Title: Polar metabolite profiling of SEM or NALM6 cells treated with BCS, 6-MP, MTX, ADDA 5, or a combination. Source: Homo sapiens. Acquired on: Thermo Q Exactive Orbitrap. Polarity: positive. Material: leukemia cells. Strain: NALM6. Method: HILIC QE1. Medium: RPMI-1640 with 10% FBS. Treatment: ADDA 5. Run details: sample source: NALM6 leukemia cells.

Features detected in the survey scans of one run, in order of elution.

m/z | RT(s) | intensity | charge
196.119 | 413 | 2.8e5 | -
267.083 | 413 | 1.9e5 | -
186.052 | 413 | 1.7e5 | -
156.077 | 413 | 1.6e5 | -
342.080 | 413 | 1.0e5 | -
290.086 | 415 | 7.0e5 | -
666.131 | 415 | 6.8e5 | 1
89.034 | 415 | 6.4e5 | -
260.076 | 415 | 6.2e5 | -
269.039 | 415 | 4.8e5 | -
235.092 | 415 | 4.8e5 | -
104.070 | 415 | 4.1e5 | -
204.063 | 415 | 3.4e5 | -
305.001 | 415 | 3.1e5 | -
306.118 | 415 | 2.4e5 | -
350.156 | 415 | 2.0e5 | -
810.598 | 415 | 1.9e5 | -
395.054 | 415 | 1.9e5 | -
245.113 | 415 | 1.8e5 | -
185.064 | 415 | 1.8e5 | -
202.180 | 415 | 1.8e5 | -
185.049 | 415 | 1.7e5 | -
419.113 | 415 | 1.6e5 | -
240.050 | 415 | 1.5e5 | -
163.079 | 415 | 1.5e5 | -
324.092 | 415 | 1.5e5 | -
362.156 | 415 | 1.5e5 | -
220.100 | 415 | 1.4e5 | -
269.076 | 415 | 1.4e5 | -
358.124 | 415 | 1.2e5 | -
703.573 | 415 | 1.2e5 | -
572.117 | 415 | 1.1e5 | -
146.044 | 416 | 4.1e5 | -
160.060 | 416 | 4.1e5 | -
169.060 | 416 | 2.7e5 | -
178.108 | 416 | 2.5e5 | -
174.127 | 416 | 1.2e5 | -
173.021 | 416 | 1.2e5 | -
263.095 | 416 | 1.2e5 | -
332.062 | 416 | 1.2e5 | -
124.093 | 418 | 5.9e5 | -
193.060 | 418 | 1.1e5 | -
177.088 | 420 | 2.7e5 | -
190.071 | 421 | 7.2e5 | -
407.021 | 421 | 6.9e5 | -
172.060 | 421 | 6.7e5 | -
326.088 | 421 | 5.4e5 | -
788.615 | 421 | 4.4e5 | 1
271.092 | 421 | 4.0e5 | -
298.093 | 421 | 4.0e5 | -
168.076 | 421 | 3.6e5 | -
146.081 | 421 | 3.1e5 | -
295.113 | 421 | 3.0e5 | -
305.133 | 421 | 2.9e5 | -
333.092 | 421 | 2.6e5 | -
342.048 | 421 | 2.6e5 | -
181.061 | 421 | 2.6e5 | -
171.040 | 421 | 2.5e5 | -
331.044 | 421 | 2.5e5 | -
303.049 | 421 | 2.4e5 | -
322.113 | 421 | 2.3e5 | -
218.065 | 421 | 2.2e5 | -
537.191 | 421 | 2.1e5 | -
403.118 | 421 | 2.0e5 | -
206.066 | 421 | 2.0e5 | -
301.048 | 421 | 1.9e5 | -
762.591 | 421 | 1.7e5 | -
237.108 | 421 | 1.7e5 | -
399.103 | 421 | 1.4e5 | -
104.107 | 421 | 1.4e5 | -
136.112 | 421 | 1.4e5 | -
758.567 | 421 | 1.3e5 | -
463.119 | 421 | 1.3e5 | -
502.243 | 421 | 1.3e5 | -
276.090 | 421 | 1.2e5 | -
284.098 | 421 | 1.2e5 | -
214.180 | 421 | 1.2e5 | -
151.050 | 421 | 1.1e5 | -
389.118 | 421 | 1.0e5 | -
361.087 | 421 | 1.0e5 | -
178.159 | 421 | 9.9e4 | -
370.043 | 423 | 2.2e5 | -
325.092 | 423 | 1.4e5 | -
364.123 | 423 | 1.1e5 | -
231.061 | 423 | 1.0e5 | -
290.240 | 423 | 1.0e5 | -
439.223 | 424 | 1.1e5 | -
525.279 | 424 | 8.7e4 | -
261.071 | 426 | 4.0e5 | -
227.183 | 426 | 9.3e4 | -
359.071 | 428 | 3.3e5 | -
209.003 | 428 | 2.6e5 | -
223.092 | 428 | 2.1e5 | -
100.039 | 428 | 1.2e5 | -
354.083 | 429 | 4.6e5 | -
320.097 | 429 | 4.0e5 | -
280.102 | 429 | 3.5e5 | -
262.102 | 429 | 2.7e5 | -
180.086 | 429 | 2.2e5 | -
362.107 | 429 | 2.0e5 | -
349.076 | 429 | 1.9e5 | -
334.113 | 429 | 1.9e5 | -
380.118 | 429 | 1.7e5 | -
548.228 | 429 | 1.7e5 | -
117.066 | 429 | 1.5e5 | -
285.071 | 429 | 1.4e5 | -
452.245 | 429 | 1.1e5 | -
232.092 | 429 | 1.0e5 | -
430.091 | 429 | 1.0e5 | -
147.040 | 429 | 1.0e5 | -
199.144 | 429 | 9.8e4 | -
170.117 | 429 | 9.7e4 | -
151.096 | 429 | 8.5e4 | -
264.071 | 431 | 3.5e5 | -
118.050 | 431 | 2.3e5 | -
301.102 | 431 | 2.1e5 | -
176.055 | 431 | 2.1e5 | -
147.091 | 431 | 1.1e5 | -
174.127 | 431 | 8.7e4 | -
244.190 | 432 | 3.2e5 | -
294.115 | 432 | 3.1e5 | -
265.103 | 432 | 3.1e5 | -
272.087 | 432 | 2.9e5 | -
273.071 | 432 | 2.5e5 | -
312.126 | 432 | 2.0e5 | -
397.073 | 432 | 1.9e5 | -
227.102 | 432 | 1.8e5 | -
291.082 | 432 | 1.6e5 | -
292.066 | 432 | 1.5e5 | -
319.124 | 432 | 1.2e5 | -
254.065 | 432 | 1.2e5 | -
436.222 | 432 | 1.1e5 | -
131.085 | 432 | 9.3e4 | -
149.064 | 432 | 9.3e4 | -
343.113 | 434 | 9.7e4 | -
151.050 | 436 | 9.3e4 | -
319.077 | 437 | 6.4e5 | -
140.034 | 437 | 2.6e5 | -
401.214 | 437 | 2.2e5 | -
282.117 | 437 | 1.8e5 | -
174.087 | 437 | 1.1e5 | -
237.163 | 437 | 9.1e4 | -
313.033 | 437 | 8.2e4 | -
200.016 | 439 | 1.1e5 | -
231.061 | 439 | 7.7e4 | -
139.074 | 441 | 2.1e5 | -
341.028 | 441 | 1.0e5 | -
321.129 | 442 | 2.4e5 | -
234.076 | 442 | 1.7e5 | -
352.087 | 442 | 1.7e5 | -
305.069 | 442 | 1.2e5 | -
344.058 | 442 | 1.2e5 | -
99.068 | 442 | 1.1e5 | -
269.076 | 442 | 9.9e4 | -
178.122 | 442 | 9.4e4 | -
381.171 | 442 | 7.8e4 | -
214.032 | 444 | 5.9e5 | -
188.055 | 444 | 5.1e5 | -
158.044 | 444 | 3.6e5 | -
144.029 | 444 | 1.4e5 | -
319.046 | 444 | 1.3e5 | -
352.067 | 444 | 1.2e5 | -
354.103 | 444 | 1.0e5 | -
366.132 | 445 | 6.2e5 | -
266.087 | 445 | 5.8e5 | -
263.087 | 445 | 4.8e5 | -
392.118 | 445 | 3.9e5 | -
337.030 | 445 | 3.0e5 | -
291.068 | 445 | 2.3e5 | -
334.075 | 445 | 2.3e5 | -
372.140 | 445 | 2.2e5 | -
361.124 | 445 | 2.0e5 | -
314.084 | 445 | 1.9e5 | -
375.198 | 445 | 1.8e5 | -
680.479 | 445 | 1.8e5 | -
344.108 | 445 | 1.4e5 | -
182.044 | 445 | 1.4e5 | -
345.042 | 445 | 1.4e5 | -
286.103 | 445 | 1.4e5 | -
387.103 | 445 | 1.3e5 | -
298.053 | 445 | 1.3e5 | -
228.050 | 445 | 1.2e5 | -
304.113 | 445 | 1.2e5 | -
270.060 | 445 | 1.1e5 | -
160.097 | 445 | 1.1e5 | -
198.149 | 445 | 1.1e5 | -
375.090 | 445 | 1.1e5 | -
72.044 | 445 | 1.1e5 | -
272.040 | 445 | 1.0e5 | -
349.123 | 447 | 2.3e5 | -
135.080 | 447 | 1.4e5 | -
72.068 | 450 | 4.8e5 | -
124.051 | 450 | 2.9e5 | -
469.039 | 450 | 1.3e5 | -
154.061 | 450 | 1.0e5 | -
274.091 | 452 | 5.3e5 | -
310.112 | 452 | 4.7e5 | -
332.095 | 452 | 3.2e5 | -
202.090 | 452 | 1.7e5 | -
364.067 | 452 | 1.6e5 | -
464.083 | 452 | 1.5e5 | -
189.985 | 452 | 1.4e5 | -
237.108 | 452 | 1.3e5 | -
338.097 | 452 | 1.2e5 | -
303.118 | 452 | 1.2e5 | -
200.183 | 452 | 1.0e5 | -
215.102 | 452 | 9.6e4 | -
356.167 | 453 | 1.7e5 | -
294.109 | 453 | 1.6e5 | -
676.062 | 453 | 1.5e5 | -
548.228 | 453 | 1.4e5 | -
338.071 | 453 | 1.4e5 | -
189.050 | 453 | 9.9e4 | -
506.257 | 455 | 3.3e5 | -
204.050 | 455 | 2.3e5 | -
195.061 | 455 | 1.5e5 | -
160.024 | 455 | 1.5e5 | -
428.384 | 455 | 1.4e5 | -
251.185 | 455 | 1.2e5 | -
345.092 | 455 | 1.1e5 | -
197.055 | 457 | 7.1e5 | -
111.091 | 457 | 7.0e5 | -
107.065 | 457 | 6.8e5 | -
719.057 | 457 | 6.7e5 | -
177.043 | 457 | 6.4e5 | -
336.053 | 457 | 6.2e5 | -
179.040 | 457 | 6.2e5 | -
448.050 | 457 | 6.1e5 | -
721.506 | 457 | 6.1e5 | 1
342.044 | 457 | 5.6e5 | -
143.056 | 457 | 5.3e5 | -
408.113 | 457 | 5.3e5 | -
499.056 | 457 | 5.1e5 | -
78.067 | 457 | 4.9e5 | -
391.053 | 457 | 4.5e5 | -
275.076 | 457 | 4.2e5 | -
393.050 | 457 | 4.1e5 | -
501.053 | 457 | 3.9e5 | -
405.113 | 457 | 3.7e5 | -
255.058 | 457 | 3.6e5 | -
497.059 | 457 | 3.6e5 | -
707.074 | 457 | 3.1e5 | -
283.049 | 457 | 3.0e5 | -
135.095 | 457 | 2.9e5 | -
309.128 | 457 | 2.8e5 | -
442.059 | 457 | 2.7e5 | -
141.999 | 457 | 2.7e5 | -
378.102 | 457 | 2.4e5 | -
432.144 | 457 | 2.4e5 | -
284.106 | 457 | 2.4e5 | -
205.082 | 457 | 2.3e5 | -
362.083 | 457 | 2.2e5 | -
240.107 | 457 | 2.2e5 | -
315.081 | 457 | 2.2e5 | -
209.076 | 457 | 2.2e5 | -
350.108 | 457 | 2.1e5 | -
499.216 | 457 | 2.1e5 | -
181.037 | 457 | 2.1e5 | -
98.984 | 457 | 2.0e5 | -
402.115 | 457 | 2.0e5 | -
405.208 | 457 | 1.8e5 | -
170.044 | 457 | 1.8e5 | -
347.058 | 457 | 1.8e5 | -
296.066 | 457 | 1.7e5 | -
174.127 | 457 | 1.7e5 | -
312.092 | 457 | 1.7e5 | -
301.053 | 457 | 1.4e5 | -
168.069 | 457 | 1.3e5 | -
162.039 | 457 | 1.2e5 | -
398.073 | 457 | 1.0e5 | -
179.044 | 457 | 9.6e4 | -
132.082 | 458 | 7.0e5 | 1
256.094 | 458 | 3.8e5 | -
287.043 | 458 | 2.9e5 | -
258.083 | 458 | 2.8e5 | -
251.124 | 458 | 2.1e5 | -
203.055 | 458 | 2.0e5 | -
342.102 | 458 | 1.8e5 | -
124.072 | 458 | 1.3e5 | -
194.084 | 458 | 1.2e5 | -
186.095 | 458 | 9.8e4 | -
91.724 | 458 | 9.1e4 | -
132.081 | 461 | 4.8e5 | -
285.046 | 463 | 4.1e5 | -
181.049 | 463 | 8.5e4 | -
124.999 | 465 | 7.1e5 | -
143.045 | 465 | 5.4e5 | -
258.132 | 465 | 4.8e5 | -
293.086 | 465 | 4.8e5 | -
314.107 | 465 | 4.2e5 | -
129.066 | 465 | 4.2e5 | -
258.221 | 465 | 3.6e5 | -
149.034 | 465 | 3.5e5 | -
111.019 | 465 | 3.5e5 | -
365.119 | 465 | 3.4e5 | -
581.994 | 465 | 3.2e5 | -
177.087 | 465 | 3.0e5 | -
159.051 | 465 | 2.7e5 | -
204.063 | 465 | 2.7e5 | -
115.050 | 465 | 2.7e5 | -
334.124 | 465 | 2.7e5 | -
256.104 | 465 | 2.5e5 | -
345.076 | 465 | 2.5e5 | -
199.060 | 465 | 2.3e5 | -
335.037 | 465 | 2.3e5 | -
261.059 | 465 | 2.2e5 | -
393.102 | 465 | 2.2e5 | -
141.029 | 465 | 2.0e5 | -
363.070 | 465 | 2.0e5 | -
241.021 | 465 | 2.0e5 | -
390.059 | 465 | 1.9e5 | -
132.117 | 465 | 1.8e5 | -
211.071 | 465 | 1.8e5 | -
270.148 | 465 | 1.7e5 | -
331.113 | 465 | 1.7e5 | -
358.114 | 465 | 1.6e5 | -
395.015 | 465 | 1.5e5 | -
428.093 | 465 | 1.5e5 | -
197.044 | 465 | 1.4e5 | -
315.068 | 465 | 1.4e5 | -
307.113 | 465 | 1.4e5 | -
125.034 | 465 | 1.3e5 | -
200.055 | 465 | 1.2e5 | -
135.055 | 465 | 1.2e5 | -
338.157 | 465 | 1.2e5 | -
174.997 | 465 | 1.1e5 | -
355.067 | 466 | 2.5e5 | -
194.052 | 466 | 1.0e5 | -
82.052 | 468 | 1.2e5 | -
126.087 | 468 | 1.1e5 | -
367.038 | 470 | 7.1e5 | 1
113.034 | 470 | 4.5e5 | -
272.076 | 470 | 3.8e5 | -
249.118 | 470 | 2.1e5 | -
178.122 | 470 | 2.1e5 | -
211.018 | 470 | 1.8e5 | -
228.232 | 470 | 1.5e5 | -
138.091 | 470 | 1.3e5 | -
430.109 | 470 | 1.2e5 | -
136.112 | 470 | 1.0e5 | -
251.185 | 470 | 1.0e5 | -
237.196 | 470 | 9.6e4 | -
353.118 | 470 | 9.3e4 | -
152.047 | 470 | 8.3e4 | -
215.102 | 470 | 6.2e4 | -
290.086 | 471 | 6.6e5 | 1
189.196 | 471 | 4.8e5 | -
391.098 | 471 | 3.3e5 | -
205.191 | 471 | 2.8e5 | -
213.048 | 471 | 2.6e5 | -
228.110 | 471 | 2.5e5 | -
386.162 | 471 | 1.9e5 | -
352.123 | 471 | 1.4e5 | -
428.384 | 471 | 1.4e5 | -
378.169 | 471 | 1.3e5 | -
115.123 | 471 | 1.3e5 | -
362.083 | 471 | 1.2e5 | -
144.138 | 471 | 1.1e5 | -
202.180 | 471 | 1.1e5 | -
391.086 | 471 | 9.6e4 | -
330.336 | 471 | 9.0e4 | -
361.087 | 471 | 7.4e4 | -
124.096 | 473 | 2.1e5 | -
72.081 | 473 | 1.1e5 | -
166.097 | 473 | 1.1e5 | -
172.133 | 473 | 8.5e4 | -
445.382 | 473 | 7.2e4 | -
415.008 | 473 | 6.9e4 | -
419.081 | 474 | 3.3e5 | 1
112.075 | 474 | 8.7e4 | -
248.034 | 474 | 8.5e4 | -
100.039 | 474 | 7.9e4 | -
393.290 | 474 | 7.4e4 | -
119.045 | 476 | 8.2e4 | -
352.087 | 476 | 6.7e4 | -
243.097 | 478 | 6.2e5 | -
686.097 | 478 | 4.3e5 | 1
147.070 | 478 | 4.3e5 | -
73.790 | 478 | 3.7e5 | -
222.060 | 478 | 2.1e5 | -
582.988 | 478 | 2.1e5 | -
379.086 | 478 | 1.8e5 | -
337.135 | 478 | 1.4e5 | -
237.163 | 478 | 1.1e5 | -
124.039 | 478 | 9.1e4 | -
233.113 | 478 | 7.8e4 | -
169.097 | 478 | 5.8e4 | -
147.081 | 479 | 4.3e5 | -
130.054 | 479 | 3.4e5 | -
73.789 | 479 | 2.3e5 | -
461.358 | 479 | 2.1e5 | -
437.092 | 479 | 2.0e5 | -
519.259 | 479 | 1.9e5 | -
542.068 | 479 | 1.9e5 | -
370.167 | 479 | 1.8e5 | -
410.373 | 479 | 1.5e5 | -
428.036 | 479 | 1.3e5 | -
412.389 | 479 | 1.3e5 | -
239.148 | 479 | 1.3e5 | -
548.228 | 479 | 1.1e5 | -
